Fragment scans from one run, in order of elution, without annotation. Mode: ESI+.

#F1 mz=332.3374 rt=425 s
M/Z|RA (%)
91.058|74
92.061|8
119.087|4
145.107|3
240.271|100
241.274|16

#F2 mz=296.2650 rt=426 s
M/Z|RA (%)
81.074|6
83.090|4
91.059|3
93.075|5
95.091|6
98.064|6
107.089|10
109.104|6
110.063|25
124.078|4
147.119|5
151.118|6
152.111|3
161.140|4
250.252|11
278.249|100
279.253|18

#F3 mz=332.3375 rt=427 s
M/Z|RA (%)
91.058|77
92.060|7
119.087|4
240.271|100
241.272|12

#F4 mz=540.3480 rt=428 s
M/Z|RA (%)
103.042|16
103.079|18
117.094|41
131.074|49
162.910|14
175.135|23
184.074|13
233.175|12
255.157|14
303.144|16
361.187|14
504.330|100
504.828|58
505.334|29
511.333|22
512.337|15
535.306|14
537.347|11

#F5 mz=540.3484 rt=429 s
M/Z|RA (%)
99.086|19
103.079|17
117.094|77
131.074|61
162.909|18
175.134|44
201.096|18
303.142|19
361.183|29
419.223|26
429.282|20
477.273|23
504.332|100
504.829|56
505.335|25
511.332|35
511.836|23
538.345|20

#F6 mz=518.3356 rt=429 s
M/Z|RA (%)
81.073|24
117.095|61
121.104|23
131.077|51
175.133|50
184.077|84
201.096|29
230.118|25
375.205|31
482.314|100
482.813|97
483.314|30
489.328|38
489.815|21
491.295|30
515.338|45
516.323|29
516.369|26

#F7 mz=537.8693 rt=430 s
M/Z|RA (%)
99.083|31
103.042|42
104.110|27
117.095|100
131.073|55
175.136|56
184.075|100
255.157|31
303.141|30
331.213|29
361.186|53
389.252|36
419.229|60
477.265|33
504.328|88
504.833|56
511.338|75
535.307|39

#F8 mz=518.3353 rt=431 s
M/Z|RA (%)
103.042|31
117.094|62
131.071|27
175.133|76
184.075|100
317.158|40
375.200|44
433.242|44
473.298|28
482.314|55
482.817|26
489.323|64
489.823|34
491.285|45
515.336|46
515.362|50
516.331|56
516.373|39

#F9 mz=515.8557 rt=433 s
M/Z|RA (%)
87.047|35
103.044|37
117.095|81
135.122|31
151.074|26
175.133|40
313.202|32
317.155|44
375.196|56
389.253|27
433.243|59
473.284|33
489.322|52
489.824|48
491.289|65
513.317|40
513.357|100
514.277|89

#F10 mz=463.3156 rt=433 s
M/Z|RA (%)
105.074|3
121.105|2
123.083|3
131.074|8
133.105|4
135.083|2
137.136|3
147.121|3
151.079|100
152.080|8
165.094|8
177.096|4
191.108|14
192.112|2
205.125|5
315.238|3
425.350|3
461.267|3

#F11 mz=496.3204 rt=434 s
M/Z|RA (%)
86.100|2
105.071|1
116.074|4
117.095|3
124.042|3
155.016|3
165.097|2
184.077|4
203.105|1
331.174|3
345.242|1
389.214|3
460.300|2
467.306|2
467.814|2
493.303|3
494.298|1
496.314|100

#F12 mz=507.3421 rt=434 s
M/Z|RA (%)
95.089|6
133.102|5
201.093|6
266.175|10
339.292|5
433.236|8
458.338|6
458.842|8
459.321|9
469.301|10
474.293|16
474.802|11
477.324|19
487.311|19
488.311|11
504.303|17
504.787|6
505.322|100

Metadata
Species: Mus musculus
Mass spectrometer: impact
Preparation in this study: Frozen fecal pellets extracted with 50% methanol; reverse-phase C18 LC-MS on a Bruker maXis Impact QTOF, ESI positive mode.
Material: feces
Extract: 50% methanol
Infection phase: post
Latitude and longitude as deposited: 32.84 N, 117.26 W
Health: Chagas disease (infected)
Method: LC-MS C18 positive ESI, maXis Impact
Time: day 14 post-infection
Treatment: Trypanosoma cruzi infection (CL+Luc)
